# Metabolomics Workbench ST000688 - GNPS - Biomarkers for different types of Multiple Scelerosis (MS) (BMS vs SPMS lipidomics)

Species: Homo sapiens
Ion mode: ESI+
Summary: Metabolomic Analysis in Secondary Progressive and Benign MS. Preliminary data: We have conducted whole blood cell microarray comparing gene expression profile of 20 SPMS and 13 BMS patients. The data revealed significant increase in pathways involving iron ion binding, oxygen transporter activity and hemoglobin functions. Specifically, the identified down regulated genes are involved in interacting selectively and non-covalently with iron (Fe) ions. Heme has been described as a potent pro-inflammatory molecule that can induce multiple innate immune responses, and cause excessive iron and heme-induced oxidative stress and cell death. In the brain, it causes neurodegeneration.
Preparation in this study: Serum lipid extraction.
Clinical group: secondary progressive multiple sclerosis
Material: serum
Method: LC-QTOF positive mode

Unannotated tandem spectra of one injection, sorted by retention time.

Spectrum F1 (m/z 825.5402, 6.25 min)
(621.4830,1000); (825.5361,925); (184.0715,437); (745.4781,363); (550.3261,295); (478.3444,164); (804.5613,164); (623.5076,86); (697.4150,84); (766.5034,72); (478.3209,69); (599.5063,64); (256.2300,55); (146.9805,32)

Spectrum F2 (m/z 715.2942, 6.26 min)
(184.0721,1000); (574.4919,563); (211.0373,124); (369.3537,82); (185.0779,44); (155.0070,35)

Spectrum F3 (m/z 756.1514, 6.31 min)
(184.0722,1000); (185.0748,53); (738.6037,23)

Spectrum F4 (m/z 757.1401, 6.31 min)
(184.0718,1000); (185.0753,81); (755.1307,41); (124.9982,31); (628.9384,26); (186.0777,25); (478.3226,24)

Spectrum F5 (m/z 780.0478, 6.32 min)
(721.4762,1000); (597.4836,792); (575.5016,210); (184.0719,194); (146.9808,116); (778.0351,55); (759.5734,36); (758.5714,24); (465.2333,21)

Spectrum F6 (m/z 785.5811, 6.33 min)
(785.5776,1000); (184.0725,292); (185.0755,131); (186.0768,89); (783.0484,13); (187.0800,11); (124.9991,7)

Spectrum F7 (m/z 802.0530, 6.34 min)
(802.0440,1000); (478.3304,148); (184.0732,141); (526.3282,112); (527.3286,75); (502.3252,65); (673.9227,41); (674.4224,35); (649.5214,29); (479.3420,27); (219.1719,25); (688.2516,25); (673.4258,24); (799.4390,21); (689.2773,15); (649.4167,14); (617.5529,14); (220.1738,14); (599.5123,14); (124.9978,13); (521.7986,9); (187.1481,8)

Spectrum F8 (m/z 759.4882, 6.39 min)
(184.0729,1000); (185.0750,350); (757.1299,123); (125.0001,78); (184.9578,46); (86.0982,38); (497.3432,27); (496.3401,20)

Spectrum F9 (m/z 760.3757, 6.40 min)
(184.0732,1000); (185.0760,552); (186.0779,286); (758.1244,83); (125.0001,50); (86.0977,21)

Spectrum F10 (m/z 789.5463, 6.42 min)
(789.5494,1000); (184.0733,145); (478.3301,81); (502.3298,66); (526.3314,46); (185.0753,44); (186.0776,41); (661.4257,34); (579.5298,25); (606.5188,23); (604.5366,23); (575.5015,21); (649.5227,17); (605.5406,15); (599.5037,15); (757.5786,14); (661.9288,14); (187.0814,14); (600.5034,13); (479.3348,13); (527.3314,12); (737.4476,11)

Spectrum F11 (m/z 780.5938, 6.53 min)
(721.4760,1000); (597.4846,881); (184.0727,819); (575.5023,216); (146.9815,122); (778.0408,57)

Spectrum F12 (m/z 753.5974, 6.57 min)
(753.5875,1000); (694.5137,315); (570.5211,198)

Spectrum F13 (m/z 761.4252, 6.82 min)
(184.0730,1000); (185.0750,364); (759.1369,121); (125.0003,76); (184.9572,55); (86.0982,36); (497.3422,28)

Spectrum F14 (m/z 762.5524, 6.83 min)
(184.0732,1000); (185.0760,571); (186.0779,305); (760.1343,82); (125.0002,53); (86.0975,22)

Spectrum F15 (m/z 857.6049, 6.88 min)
(798.5124,1000); (674.5193,833); (673.5152,107); (797.5092,89); (652.5352,84); (854.8205,37)

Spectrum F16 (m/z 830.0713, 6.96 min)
(830.0775,1000); (184.0726,911); (185.0748,261); (812.5972,232); (526.3294,108); (506.3634,103); (186.0754,93); (687.9442,90); (507.3648,79); (527.3322,73); (812.6713,46); (125.0012,45); (627.5362,40); (811.6855,35); (688.4234,32); (628.5318,31); (341.3063,28); (374.1734,27); (687.4472,26); (528.3385,25); (545.7961,22); (677.9619,20)

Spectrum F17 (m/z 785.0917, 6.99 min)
(184.0735,1000); (185.0767,111)

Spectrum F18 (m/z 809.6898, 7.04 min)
(184.0735,1000); (750.5129,282); (626.5207,213); (604.5386,53); (625.5167,32); (146.9817,32); (791.6439,25); (749.5101,25); (124.9998,20)

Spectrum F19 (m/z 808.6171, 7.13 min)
(749.5110,1000); (625.5181,753); (184.0732,206); (603.5358,194); (146.9817,108); (805.9808,46)

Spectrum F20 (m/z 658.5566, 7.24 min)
(337.2736,1000); (641.5134,397); (623.5029,222); (361.2737,159); (287.2364,126); (339.2883,110); (269.2260,89); (203.1796,57); (549.4677,23); (133.1005,20); (245.2262,20)

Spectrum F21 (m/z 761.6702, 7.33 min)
(184.0735,1000); (185.0763,272); (186.0777,93); (743.6344,25); (124.9997,24)

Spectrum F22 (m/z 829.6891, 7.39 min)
(829.6785,1000); (184.0738,525); (445.3313,54); (385.2740,47); (386.2772,36); (811.6655,33); (124.9996,29); (185.0769,24); (770.4885,19); (628.5350,15); (444.3221,15); (752.5383,14); (811.6105,13); (770.5716,12); (793.6610,12); (386.2957,11)

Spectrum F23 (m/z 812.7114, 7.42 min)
(184.0736,1000); (185.0763,275); (794.6622,81); (810.0440,62); (125.0001,44)

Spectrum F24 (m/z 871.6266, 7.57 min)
(871.6331,1000); (812.5657,150); (800.6169,41); (688.5723,34); (86.0974,22); (813.6199,20); (811.5643,12); (198.0891,12); (752.5280,11); (666.5916,10); (788.6140,8); (811.6099,7); (813.6832,6); (868.8171,6); (687.5682,6); (868.9002,6); (146.9834,6)

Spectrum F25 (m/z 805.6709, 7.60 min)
(805.6762,1000); (184.0722,152); (746.6038,103); (736.5591,68); (612.5668,64); (622.6118,31); (746.4799,28); (622.4903,26); (776.1025,25); (795.6410,24); (598.5940,13); (572.5776,12); (590.5775,11); (803.0657,9); (185.0784,9); (591.5856,8); (802.9652,7); (664.5671,7); (616.5999,6); (776.6111,6); (745.4600,6)

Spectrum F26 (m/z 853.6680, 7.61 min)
(853.6732,1000); (794.6020,154); (670.6089,119); (795.6389,28); (184.0728,25); (794.5211,24); (824.1137,18); (850.9337,14); (736.5573,12); (648.6138,10); (796.6344,9)

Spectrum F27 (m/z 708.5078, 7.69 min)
(708.5123,1000); (663.4572,538); (607.3915,267); (495.2654,233); (551.3294,175); (667.2429,110); (439.2020,74); (665.5108,19); (648.5576,13)

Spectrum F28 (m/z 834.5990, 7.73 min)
(834.6003,1000); (775.5795,156); (775.5253,138); (651.5314,92); (184.0728,75); (651.5877,74); (629.5505,15); (650.5760,11); (774.5801,9); (146.9800,7); (831.9283,7); (831.9750,7)

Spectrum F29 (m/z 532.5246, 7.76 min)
(532.5265,1000); (151.0956,679); (89.0594,80); (133.0842,34); (89.0677,28); (333.3004,27)

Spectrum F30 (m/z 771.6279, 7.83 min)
(771.6321,1000); (630.6189,610); (612.6097,251); (753.6254,94); (184.0730,43); (264.2691,43); (710.5851,35); (712.5268,17); (390.3747,13)

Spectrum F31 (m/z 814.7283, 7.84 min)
(184.0732,1000); (185.0757,365); (796.6790,121); (812.0620,71); (125.0001,49)

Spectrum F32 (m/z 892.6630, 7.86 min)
(892.6622,1000); (810.6512,497); (262.0494,86); (751.5788,66); (627.5930,34); (184.0723,34); (263.0499,29); (728.5397,22); (809.6507,21); (750.5770,20); (751.6093,18); (810.5991,14)

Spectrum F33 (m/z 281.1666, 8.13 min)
(151.0272,1000); (150.0264,885); (149.0227,585); (281.1673,168); (207.0898,136); (206.0886,67); (121.0286,40); (205.0859,40); (122.0293,40); (100.9755,26); (123.0328,25); (98.9764,23)

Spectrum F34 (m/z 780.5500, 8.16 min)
(780.5507,1000); (264.2678,439); (600.6072,239); (721.4748,98); (602.6251,85); (618.6197,80); (597.4852,76); (250.2508,67); (282.2784,35); (252.2682,31); (184.0727,30); (588.6025,28); (778.1616,26)

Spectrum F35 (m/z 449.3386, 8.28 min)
(59.0635,1000); (419.8081,449); (428.3428,332); (149.0224,280); (420.3191,235); (429.3025,121); (264.2662,95); (419.3378,90); (149.0335,71); (419.8414,60); (419.3152,60); (162.9436,56)

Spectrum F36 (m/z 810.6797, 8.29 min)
(184.0734,1000); (751.5799,772); (627.5876,365); (751.5285,245); (627.5319,142); (750.5761,99); (626.5880,92); (630.6192,72); (605.5509,61); (146.9820,40); (669.6251,36); (808.0399,32)

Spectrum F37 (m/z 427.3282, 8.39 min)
(427.3264,1000); (418.3216,249); (162.9459,165); (264.2676,103); (418.8203,82); (265.2712,68); (240.0290,51); (185.1179,51); (180.9566,42); (376.3969,31); (262.9776,29); (184.0725,26); (344.9838,22); (136.9313,20); (203.1277,19); (118.9191,17); (295.2023,16); (121.0987,15); (222.0201,15); (139.1098,13); (406.3362,12); (308.2123,11)

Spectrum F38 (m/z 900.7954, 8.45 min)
(900.7869,1000); (841.6068,618); (717.6132,122); (86.0968,53); (829.7144,50); (184.0729,38); (198.0896,31); (695.6291,30)

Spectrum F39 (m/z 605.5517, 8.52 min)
(605.5508,1000); (236.2372,150); (237.2407,112); (264.2687,98); (587.5950,85); (265.2721,71); (254.2481,31); (250.2525,21); (255.2504,19); (575.5941,16); (251.2569,15); (224.2388,14); (283.2835,13); (282.2788,12); (225.2400,10); (603.6526,8); (252.2672,8); (95.0848,8); (603.6013,7); (265.2520,7); (267.2664,7); (57.0726,7)

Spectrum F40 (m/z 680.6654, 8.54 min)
(663.4527,1000); (680.6608,816); (607.3920,346); (551.3290,247); (495.2656,211); (59.0633,88); (662.6466,76); (439.2060,75); (381.2971,72); (664.4579,67); (575.4994,62); (383.3165,33); (512.2469,29)

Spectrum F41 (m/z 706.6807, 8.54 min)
(706.6818,1000); (59.0626,128); (647.5478,79); (629.5411,55); (184.0725,41); (689.6000,31); (526.8961,26); (308.2934,24); (409.3381,22); (688.6664,19); (377.2546,18); (630.6124,17); (601.5245,17); (336.2272,17); (580.3674,14); (671.6866,14); (604.9631,13); (337.2325,12); (322.3095,12); (435.3474,11); (264.2708,11); (407.3150,11)

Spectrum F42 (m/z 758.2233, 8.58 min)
(758.2224,1000); (184.0728,188); (281.0511,159); (503.1077,142); (429.0899,99); (341.0184,66); (355.0714,60); (415.0379,56); (299.0619,48); (221.0842,34); (359.0296,16); (147.0651,15); (326.9665,13); (207.0321,12); (295.1031,11); (149.0448,9); (239.0949,8)

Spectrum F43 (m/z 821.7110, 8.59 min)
(821.7071,1000); (762.6360,208); (638.6415,73); (762.5767,67); (638.5823,34); (608.6297,11); (819.0411,10); (614.6163,9); (762.4612,8); (184.0716,7)

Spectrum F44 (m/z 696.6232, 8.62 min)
(696.6292,1000); (684.6242,124); (678.6713,72); (311.2948,44); (694.4249,19); (614.4797,17); (581.5406,17); (694.3895,11); (369.3628,11); (682.4531,7); (282.2828,7); (614.4448,7); (533.3392,7)

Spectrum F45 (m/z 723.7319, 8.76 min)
(723.7390,1000); (706.5043,720); (88.1116,532); (663.4580,480); (370.3549,411); (355.1868,278); (369.3495,248); (618.6163,245); (607.3964,162); (600.6016,161); (580.5417,158); (297.0069,113); (88.1247,108); (59.0624,95); (355.2195,93); (663.4382,85); (205.1214,47); (189.1659,23)

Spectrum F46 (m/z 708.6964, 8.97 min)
(708.6962,1000); (59.0619,130); (549.4888,63); (663.4543,48); (435.3488,46); (411.3499,36); (88.1121,32); (632.6401,25); (409.3343,24); (691.7262,22); (407.3188,17); (341.2101,16); (575.4946,15); (659.6505,12); (385.3488,12); (650.6442,12); (409.3835,10); (575.5070,10); (690.6929,10); (673.6082,9); (437.3597,9); (631.5365,9)

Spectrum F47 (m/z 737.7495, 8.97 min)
(737.7505,1000); (88.1123,362); (632.6370,159); (650.6509,102); (720.5263,93); (720.5878,62); (702.5765,60); (264.2684,49); (677.4979,27); (432.2850,22); (74.0979,18); (614.6176,18); (602.6290,17); (579.5295,17); (449.2938,12); (678.5126,12); (677.4590,12); (648.5693,12); (636.6523,12); (450.2969,12); (431.2815,11); (59.0608,11)

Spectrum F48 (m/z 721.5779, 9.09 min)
(721.5780,1000); (397.2751,111); (580.5415,19); (347.2908,8); (184.0710,5)

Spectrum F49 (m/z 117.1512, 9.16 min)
(75.1009,1000); (74.0978,717); (98.9743,112); (59.0697,96); (58.0662,59); (72.0810,31); (54.9863,31); (73.0847,30); (99.0435,27)

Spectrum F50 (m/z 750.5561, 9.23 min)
(750.5563,1000); (88.1121,113); (681.6230,63); (361.2769,38); (701.6740,23); (390.2815,22); (640.6278,20); (733.5093,15); (715.6167,15); (665.6420,14); (733.5743,12); (733.7130,12); (641.6463,11); (481.3061,10); (748.1322,9); (732.4758,9); (697.6076,9); (682.6173,9); (619.0214,8); (184.0754,7); (283.2362,7); (387.2878,7)

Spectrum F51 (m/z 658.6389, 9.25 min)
(640.6264,1000); (360.3508,177); (658.6458,163)

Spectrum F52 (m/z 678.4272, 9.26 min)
(643.6369,1000); (660.6635,352); (642.6388,93); (292.2992,62); (362.3585,57); (264.2688,50); (641.6318,49); (361.3549,47); (661.6420,35); (363.3600,33); (278.2845,22); (360.3505,22)

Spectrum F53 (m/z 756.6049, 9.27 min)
(756.6064,1000); (696.5840,353); (337.2404,173); (355.2512,78); (397.2916,22); (714.5956,13); (184.0724,12); (416.3066,12); (373.2612,8)

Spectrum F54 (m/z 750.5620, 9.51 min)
(750.5588,1000); (88.1120,119); (577.5150,34); (477.3942,32); (715.5771,28); (549.4909,27); (733.7106,22); (715.6460,22); (733.5925,18); (479.4091,17); (507.4387,17); (463.3765,13); (361.2755,12); (505.4279,11); (732.7365,10); (522.5157,10); (451.3785,9); (493.4320,9); (748.1375,9); (184.0751,7); (733.6399,7); (697.6846,7)

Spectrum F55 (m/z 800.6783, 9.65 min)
(800.6825,1000); (577.5175,110); (527.4100,46); (782.6712,30); (600.5081,28); (184.0729,26); (501.3929,26); (795.6505,23); (599.5059,13); (520.4390,12); (571.4702,10); (574.4794,9); (521.4543,9); (499.3803,8); (161.1295,8); (518.4537,7); (526.4720,7); (519.4448,6); (544.4470,5)

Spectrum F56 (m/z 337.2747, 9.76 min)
(337.2722,1000); (59.0621,87); (320.2273,42); (81.0718,28); (133.1056,27); (167.1411,20); (147.1163,19); (105.0680,16); (95.0837,15); (279.1048,13); (277.1113,13); (259.9668,13); (216.9445,12); (67.0544,10); (93.0681,8)

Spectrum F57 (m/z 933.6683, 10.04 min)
(933.6678,1000); (875.7084,733); (612.5054,44); (916.7504,38); (588.5054,37); (915.8384,33); (914.7245,27); (603.5243,21); (587.4976,21); (577.5116,17); (930.6897,16); (614.5276,16); (648.5002,16)

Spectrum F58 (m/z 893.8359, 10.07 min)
(879.7451,1000); (597.4886,248); (599.5051,232); (601.5195,127); (861.7438,117); (835.6671,80); (816.6459,73); (525.4567,71); (575.5007,56); (808.5777,55); (261.2210,44); (753.6447,44); (625.5192,40); (781.6902,36)

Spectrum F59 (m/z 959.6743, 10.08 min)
(959.6847,1000); (901.7266,715); (877.7167,34); (942.7682,22)

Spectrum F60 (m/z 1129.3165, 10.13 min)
(1129.3175,1000); (575.5051,412); (549.4892,403); (547.4737,338); (573.4896,312); (601.5209,270); (851.7100,150); (429.0882,73); (355.0697,69); (430.0891,45); (1112.2874,30); (504.1140,30); (237.2212,29); (603.5383,24); (281.0503,24); (263.2365,23); (503.1074,23); (356.0707,22); (953.7508,20); (265.2557,20); (1069.7186,18); (239.2354,18)

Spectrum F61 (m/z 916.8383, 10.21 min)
(916.8459,1000); (612.6070,119); (605.5499,103); (264.2681,94); (88.1127,52); (575.5026,46); (603.5348,34); (623.5056,26); (898.8563,22); (577.5169,20); (899.7708,19); (549.4896,14); (599.5062,12); (899.8638,11); (856.7482,9); (597.4869,8); (262.2531,8); (636.6314,8); (576.5137,7); (601.5153,7); (630.6303,5)

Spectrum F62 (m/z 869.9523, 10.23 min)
(855.7438,1000); (599.5053,639); (525.4672,178); (577.5174,174); (573.4855,158); (837.7323,149); (543.4783,144); (575.4991,124); (261.2212,103); (313.2728,97); (339.2878,85); (571.4689,72); (597.4954,70); (265.2693,70); (591.5087,69); (851.7319,64); (603.5364,59); (588.5955,54); (233.1875,52); (243.2100,50); (615.4958,49); (729.6411,44)

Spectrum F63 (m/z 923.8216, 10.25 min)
(578.5211,1000); (576.5061,740); (577.5178,665); (906.7615,582); (650.5219,496); (575.5021,446); (602.5220,437); (624.5063,391); (626.5214,245); (601.5176,240); (649.5178,205); (623.5034,184); (604.5364,179); (625.5176,119); (603.5327,104); (622.4897,77); (628.5368,76); (311.2363,70); (920.8116,66); (339.2889,65); (888.7523,58); (313.2718,54)
